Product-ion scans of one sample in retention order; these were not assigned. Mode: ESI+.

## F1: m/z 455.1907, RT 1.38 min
strong (>30%): 455.187
medium (5-30%): 111.079 116.077 162.062 182.997 195.077 223.069 245.969 278.797 290.906 305.089 311.986 313.029 329.082 332.076 334.124 380.141 395.111

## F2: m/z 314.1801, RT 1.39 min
strong (>30%): 134.965 159.018 172.094
medium (5-30%): 98.987 99.043 105.036 116.077 136.926 136.962 138.073 140.977 149.058 152.971 177.029 187.013 191.090 194.992 208.101

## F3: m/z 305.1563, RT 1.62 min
strong (>30%): 305.155
medium (5-30%): 98.985 112.994 129.108 130.065 133.054 137.063 155.085 178.105 188.071 201.021 204.056 210.057 243.087 253.117 261.129 264.072 299.090

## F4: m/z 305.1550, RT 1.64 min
strong (>30%): 305.155
medium (5-30%): 93.071 119.049 137.116 161.069 163.040 165.062 188.076 189.023 199.947 203.094 222.105 227.018 232.111 261.094 267.059 276.108 286.107

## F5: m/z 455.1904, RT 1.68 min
strong (>30%): 455.185
medium (5-30%): 92.054 120.049 132.063 132.972 138.077 195.077 219.037 221.933 223.073 224.072 253.047 253.079 276.132 278.133 305.117 322.123 337.112

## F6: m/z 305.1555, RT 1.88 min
strong (>30%): 305.154
medium (5-30%): 97.064 138.079 143.981 149.074 156.076 170.060 175.072 179.031 185.057 188.073 199.028 206.084 210.057 214.049 218.014 245.147 263.078

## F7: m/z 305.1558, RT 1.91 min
strong (>30%): 305.157
medium (5-30%): 97.068 98.990 102.059 120.084 145.095 146.061 147.047 154.079 176.085 180.112 188.068 190.081 197.107 198.091 215.085 217.038 287.070

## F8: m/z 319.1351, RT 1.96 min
strong (>30%): 181.017 199.027 217.039 259.058 261.130 319.136
medium (5-30%): 137.025 153.015 155.038 158.057 173.050 200.028 203.093 210.115 221.099 232.062 235.048 317.146

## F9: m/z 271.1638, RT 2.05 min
strong (>30%): 136.076 271.164
medium (5-30%): 80.051 100.080 105.069 108.079 130.083 138.053 146.072 147.074 148.109 150.935 151.039 154.084 171.113 172.075 211.067 269.183

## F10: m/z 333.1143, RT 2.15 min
strong (>30%): 275.108 333.115
medium (5-30%): 96.084 132.083 143.115 156.071 163.040 173.128 186.151 194.954 217.101 219.029 231.113 240.129 276.115 287.105 289.152 330.177

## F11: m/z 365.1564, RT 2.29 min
strong (>30%): 305.155 363.161
medium (5-30%): 120.080 129.099 177.058 187.075 306.161 365.156
weak (<5%): 145.019 178.082 191.083 197.104 203.114 215.063 253.053 261.131 300.167 320.118

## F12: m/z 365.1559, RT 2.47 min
strong (>30%): 305.156 363.161 363.225
medium (5-30%): 120.079 306.160 347.164 365.157
weak (<5%): 123.043 129.103 136.075 163.037 203.117 205.077 219.072 233.066 247.057 273.120 324.150

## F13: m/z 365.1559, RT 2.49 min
strong (>30%): 305.156 363.161 363.224
medium (5-30%): 365.157
weak (<5%): 116.072 119.084 120.079 134.060 136.082 138.072 163.038 165.049 177.070 182.078 183.078 233.110 306.161 307.161

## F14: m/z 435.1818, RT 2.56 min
strong (>30%): 435.180
medium (5-30%): 87.054 146.038 155.070 157.132 192.063 223.068 240.075 246.070 247.071 255.155 279.134 287.112 301.052 330.047 361.148 391.255 433.239

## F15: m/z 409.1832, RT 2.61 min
strong (>30%): 365.146 407.188 409.184
medium (5-30%): 120.080 129.101 147.037 186.024 189.042 230.010 233.072 243.140 248.020 266.033 349.181 351.077 366.149 376.135 391.194

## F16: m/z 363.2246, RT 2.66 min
strong (>30%): 363.224
medium (5-30%): 134.056 163.038 305.156
weak (<5%): 105.071 120.083 123.042 139.037 143.119 172.073 197.126 200.122 219.085 219.148 235.074 270.040 306.159 361.173

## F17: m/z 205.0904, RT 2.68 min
strong (>30%): 100.991 139.052 145.016 189.042
medium (5-30%): 80.945 84.084 95.024 98.975 104.029 118.999 124.992 138.043 143.001 161.062 163.027 165.042 183.076 205.087

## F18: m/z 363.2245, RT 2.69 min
strong (>30%): 363.225
medium (5-30%): 120.080 136.076 219.148 234.124 305.155
weak (<5%): 123.089 134.059 138.092 158.080 160.071 161.063 165.052 208.077 219.075 243.090 313.116 346.160

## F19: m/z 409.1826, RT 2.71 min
strong (>30%): 407.187 409.182
medium (5-30%): 120.082 349.181
weak (<5%): 126.092 136.077 162.091 205.084 205.089 240.136 264.121 285.143 293.055 293.127 321.122 350.183 365.147 391.189

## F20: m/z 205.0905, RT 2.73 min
strong (>30%): 100.991 145.016 163.027 189.042
medium (5-30%): 84.959 98.975 117.037 119.002 124.992 126.044 139.052 143.001 161.065 171.031 181.037 183.077 187.029 205.088

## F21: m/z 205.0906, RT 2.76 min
strong (>30%): 100.990 145.017 163.026 189.042
medium (5-30%): 98.975 104.030 113.036 117.038 119.002 126.043 139.052 143.002 146.018 148.056 161.065 181.037 183.077 205.087

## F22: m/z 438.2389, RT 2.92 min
strong (>30%): 437.239 438.240
medium (5-30%): 437.923

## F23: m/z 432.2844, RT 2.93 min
strong (>30%): 89.061 133.086 227.104
medium (5-30%): 134.089 177.112 205.090 221.138 371.227 415.254
weak (<5%): 87.044 131.070 178.115 183.077 239.148 283.174 327.200 416.257

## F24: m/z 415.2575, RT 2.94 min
strong (>30%): 89.061 133.086
medium (5-30%): 134.089 177.111
weak (<5%): 87.044 90.063 131.071 221.138 227.104

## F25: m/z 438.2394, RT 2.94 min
strong (>30%): 437.239 438.241
medium (5-30%): 437.924

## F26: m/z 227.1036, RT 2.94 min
strong (>30%): 100.991 139.051 145.017 161.063 163.028 189.043 207.054
medium (5-30%): 119.001 124.991 143.000 146.021 181.037 181.076 183.078 187.028 190.046 205.090 227.103

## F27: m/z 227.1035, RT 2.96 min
strong (>30%): 100.991 139.051 145.017 163.027 189.043 207.054
medium (5-30%): 104.030 117.038 119.001 126.044 143.001 146.019 161.065 181.039 181.075 183.077 205.090 227.103

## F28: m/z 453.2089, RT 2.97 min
strong (>30%): 451.214 453.209
medium (5-30%): 152.106 161.132 190.122 227.103 246.183 393.209
weak (<5%): 153.110 162.134 178.121 182.118 219.114 233.071 247.188 275.179 331.236 394.213

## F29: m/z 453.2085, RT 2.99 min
strong (>30%): 451.214 453.210
medium (5-30%): 152.106 161.132 190.123 227.103 246.184 393.207 394.211
weak (<5%): 129.102 164.104 177.112 178.121 182.115 205.090 247.190 331.236 416.288

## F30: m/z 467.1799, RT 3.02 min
strong (>30%): 407.187 465.193 467.180
medium (5-30%): 189.043 233.068 251.080 277.096 291.112 335.136 349.183 365.147 408.191 409.175 425.149
weak (<5%): 187.079 207.055 227.102 293.073

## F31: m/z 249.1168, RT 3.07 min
strong (>30%): 100.991 139.050 145.017 161.065 163.027 183.078 189.043 207.053 227.104 233.069
medium (5-30%): 126.043 152.058 174.072 187.028 190.045 205.090 234.072 249.116

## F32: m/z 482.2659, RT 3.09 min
strong (>30%): 482.268
weak (<5%): 249.116 250.119

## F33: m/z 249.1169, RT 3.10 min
strong (>30%): 100.991 145.017 161.064 163.027 189.043 207.053 233.069
medium (5-30%): 126.043 139.051 174.070 181.038 183.078 187.028 196.086 205.091 227.105 234.071 249.116

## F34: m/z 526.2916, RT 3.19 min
strong (>30%): 526.294
weak (<5%): 271.129 272.136

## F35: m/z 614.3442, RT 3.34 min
strong (>30%): 614.346
medium (5-30%): 258.185
weak (<5%): 124.075 150.090 173.132 176.107 202.122 209.128 235.144 261.159 287.174 315.155 315.657 343.237 428.290 513.342 598.396 599.398

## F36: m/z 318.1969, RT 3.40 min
strong (>30%): 89.060 102.067 133.085
medium (5-30%): 80.055 87.045 90.062 111.071 124.079 131.073 146.060 177.112 188.069 250.115
weak (<5%): 132.075 134.088 142.089 150.091 196.092

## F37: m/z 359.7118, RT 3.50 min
strong (>30%): 89.061 133.085 145.017 163.027 189.043 196.085 205.091 207.054 218.098 233.068 277.095 337.168
medium (5-30%): 161.064 174.071 177.111 240.111 251.079 321.121

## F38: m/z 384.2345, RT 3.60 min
strong (>30%): 89.060 102.067 133.085
medium (5-30%): 80.055 87.044 90.063 103.041 111.072 124.080 131.069 159.096 177.111 180.102 181.099 233.070 332.181 374.714 381.697

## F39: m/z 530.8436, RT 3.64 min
strong (>30%): 242.151 255.159 268.166 309.206 309.707 310.693 323.701
medium (5-30%): 150.091 176.106 224.153 235.143 261.159 267.181 281.174 287.174 297.684 311.194 324.202

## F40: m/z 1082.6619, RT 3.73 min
strong (>30%): 1082.661
weak (<5%): 180.097 457.281 545.991 549.817 550.326 605.342 605.853 660.882 661.373 661.393 1043.675 1044.668 1045.678 1061.686 1062.672 1063.674 1080.637

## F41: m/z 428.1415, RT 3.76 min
strong (>30%): 86.036 89.035 98.033 102.038 112.044 120.046 124.045 133.049 150.050 176.059 235.076 242.082 255.085 268.090
medium (5-30%): 157.055 177.062 261.085 281.097

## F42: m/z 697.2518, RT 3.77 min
strong (>30%): 242.083 255.088 268.091 311.107 353.120 366.125 379.129 391.148 392.132 433.161 433.662 447.652 688.247 688.749
medium (5-30%): 298.103 324.112 435.149 475.675

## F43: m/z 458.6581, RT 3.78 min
strong (>30%): 89.035 102.038 133.048 177.063
medium (5-30%): 80.032 87.020 90.038 111.042 124.045 134.051 144.035 146.052 166.039 175.047 180.052 219.062 221.075 457.104

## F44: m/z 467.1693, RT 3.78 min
strong (>30%): 89.036 102.039 133.049 177.062
medium (5-30%): 80.033 86.036 87.020 111.042 124.045 144.036 155.054 196.032 199.069 218.037 221.076 233.003 255.088 277.017

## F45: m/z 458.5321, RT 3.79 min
strong (>30%): 89.010 102.010 133.011
medium (5-30%): 80.009 86.995 124.011 130.998 134.015 177.012 180.002 221.015 456.975
weak (<5%): 90.013 117.025 178.018 185.063 198.984 239.016

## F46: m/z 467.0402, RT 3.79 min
strong (>30%): 89.010 133.011 177.013
medium (5-30%): 80.010 86.012 102.010 124.010 130.996 134.016 143.996 146.011 155.010 221.014 232.938 239.977 242.016 255.016 261.976

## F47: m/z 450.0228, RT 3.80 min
strong (>30%): 89.010 102.011 124.011 133.011
medium (5-30%): 80.011 86.995 117.026 129.029 134.014 177.012 179.998 187.044 202.965 211.988 255.981 288.961 400.985 447.481

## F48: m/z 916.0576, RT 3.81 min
strong (>30%): 133.011 177.013 899.039 916.056
medium (5-30%): 86.996 89.010 130.997 134.014 174.997 178.016 219.000 221.014 265.015 309.018 353.018 900.041
weak (<5%): 397.019 573.027

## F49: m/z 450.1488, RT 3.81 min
strong (>30%): 89.035 102.039 124.046 133.048
medium (5-30%): 80.033 86.036 87.020 120.047 126.055 134.051 149.071 155.026 177.062 180.052 199.037 218.050 309.036 448.145

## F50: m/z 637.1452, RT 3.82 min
strong (>30%): 343.069 344.077 637.145
medium (5-30%): 345.079 469.125 470.129 512.095
weak (<5%): 346.080 468.115 513.099

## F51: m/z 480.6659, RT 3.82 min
strong (>30%): 89.035 102.039 133.048 177.062
medium (5-30%): 80.032 87.020 90.040 111.041 124.046 131.031 134.051 146.052 221.075 479.107
weak (<5%): 144.035 155.056 178.065 302.748

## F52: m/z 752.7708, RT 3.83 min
strong (>30%): 242.083 255.088 311.108 353.121 366.125 379.129 392.134 435.149 446.165 446.667 447.652 488.680 489.180 490.168 743.767 744.267 744.768
medium (5-30%): 503.169

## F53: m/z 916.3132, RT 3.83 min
strong (>30%): 133.049 177.062 916.314
medium (5-30%): 89.035 131.033 134.051 175.047 178.064 219.063 221.076 265.088 353.118 397.130 441.144 688.757 899.291 900.294 910.324

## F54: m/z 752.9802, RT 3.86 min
strong (>30%): 255.158 297.685 310.693 311.195 323.701 353.219 366.228 379.235 379.736 421.761 434.769 446.290 446.792 447.777 488.816 743.976 744.477 744.977

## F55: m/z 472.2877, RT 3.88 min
strong (>30%): 182.092
medium (5-30%): 89.060 102.067 133.085 136.086 166.085 170.092 180.102 183.094 345.180 346.124 470.260
weak (<5%): 80.054 87.043 111.072 177.109 285.159 469.243

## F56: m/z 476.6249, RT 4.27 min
strong (>30%): 89.060 102.068 133.086
medium (5-30%): 80.055 87.045 111.072 124.081 131.070 134.089 146.093 177.112
weak (<5%): 90.064 113.060 117.091 152.059 174.072 196.085 221.137

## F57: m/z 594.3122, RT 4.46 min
strong (>30%): 89.103 102.117 124.140 133.150 177.197
medium (5-30%): 80.093 87.087 146.164 155.173 221.245
weak (<5%): 111.126 117.147 131.132 134.153 144.146 168.186 174.155 199.220

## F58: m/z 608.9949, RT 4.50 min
strong (>30%): 89.103 102.117 124.140 133.150 177.197
medium (5-30%): 80.093 87.086 117.147 131.132 134.153 146.164 155.173 180.188 221.243
weak (<5%): 111.125 113.114 168.187 303.315

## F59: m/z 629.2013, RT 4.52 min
strong (>30%): 89.082 102.092 133.118 177.154
medium (5-30%): 80.074 87.066 117.119 124.110 131.100 134.121 144.111 146.128 155.135 166.128 188.147 199.172 221.190
weak (<5%): 175.137

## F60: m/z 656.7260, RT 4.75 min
strong (>30%): 89.061 102.066 133.085 144.076 177.111
medium (5-30%): 80.054 87.045 124.080 134.091 146.092 155.097 166.089 168.103 180.102 188.101 199.126 210.114 221.138

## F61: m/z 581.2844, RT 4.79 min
strong (>30%): 151.039 271.095 289.106
medium (5-30%): 89.060 102.068 124.079 133.065 133.085 139.038 168.101 177.112 180.101 272.099 290.109 293.184
weak (<5%): 152.043 169.104 273.102

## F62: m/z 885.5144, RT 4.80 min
strong (>30%): 468.248 593.332 885.510
medium (5-30%): 133.084 144.075 155.072 166.091 180.101 343.164 469.257 581.335 591.324 594.332 595.343 617.329 760.426 761.429 883.491

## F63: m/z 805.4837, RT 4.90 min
strong (>30%): 180.101 209.127 305.184 513.305 514.308
medium (5-30%): 148.111 165.139 181.105 192.101 293.185 306.187 388.220 389.223 501.304 502.312 515.309 617.328
weak (<5%): 210.132

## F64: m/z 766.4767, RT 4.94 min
strong (>30%): 115.074 133.085
medium (5-30%): 89.060 102.067 116.078 124.079 159.102 166.088 168.105 177.113 180.100 188.101 247.177 347.172 369.204 472.168 595.345 596.352

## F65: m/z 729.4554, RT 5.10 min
strong (>30%): 129.090 133.085
medium (5-30%): 89.059 102.067 117.090 124.080 130.094 155.096 177.111 180.102 293.180 309.179 327.168 470.264 595.343 605.260 617.330 726.383

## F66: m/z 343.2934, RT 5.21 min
strong (>30%): 240.231
medium (5-30%): 183.172 241.234
weak (<5%): 84.961 85.067 93.069 95.091 109.101 184.126 184.172 191.134 193.103 202.084 241.100 255.212 267.108 270.988 286.131

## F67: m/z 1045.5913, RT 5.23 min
strong (>30%): 155.069 180.097 205.108 1045.594
medium (5-30%): 111.044 141.059 173.079 181.104 213.111 221.134 315.160 437.235 595.347 631.342 655.236 732.427 733.441 754.404

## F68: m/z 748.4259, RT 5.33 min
strong (>30%): 180.101 331.163 456.248
medium (5-30%): 152.070 181.104 305.185 306.180 332.166 457.250 458.252
weak (<5%): 126.094 155.067 293.190 303.170 385.206 563.592 691.245 746.432

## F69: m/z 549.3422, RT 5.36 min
strong (>30%): 180.101 257.163
medium (5-30%): 134.096 181.104 258.167 547.355
weak (<5%): 124.076 132.080 133.086 135.098 150.091 242.141 259.171 299.170 300.180 305.186 424.253

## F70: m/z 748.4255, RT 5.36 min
strong (>30%): 180.101 331.163 456.246
medium (5-30%): 133.086 143.108 152.069 168.101 181.104 293.189 305.184 332.167 457.249
weak (<5%): 84.045 102.065 136.077 202.095 318.157 595.343

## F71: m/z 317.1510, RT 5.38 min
strong (>30%): 98.987 180.102 204.037 206.046
medium (5-30%): 91.059 134.094 134.962 136.961 138.088 149.058 159.019 194.994 226.040 240.055 242.067 252.137 257.107 301.136

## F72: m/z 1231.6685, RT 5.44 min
strong (>30%): 510.226 635.310 636.313 1231.668
medium (5-30%): 331.132 349.141 456.216 511.229 633.294 637.315 1229.650
weak (<5%): 367.152 457.220 466.237 508.208 634.298 927.487 940.487

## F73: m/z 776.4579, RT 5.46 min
strong (>30%): 180.101 484.279
medium (5-30%): 181.104 305.184 359.195 360.198 485.282
weak (<5%): 303.169 304.171 306.187 486.283

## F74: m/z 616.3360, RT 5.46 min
strong (>30%): 202.083 315.167
medium (5-30%): 148.073 180.101 316.170 327.166 349.142
weak (<5%): 181.105 203.086 313.150 328.172 331.130 367.153 456.214 510.225

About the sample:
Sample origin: Homo sapiens
Mass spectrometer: maXis (Bruker Daltonics maXis series)
Preparation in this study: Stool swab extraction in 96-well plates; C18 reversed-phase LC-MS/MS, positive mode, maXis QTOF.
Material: human stool
Dose: dilution factor 10
Dataset: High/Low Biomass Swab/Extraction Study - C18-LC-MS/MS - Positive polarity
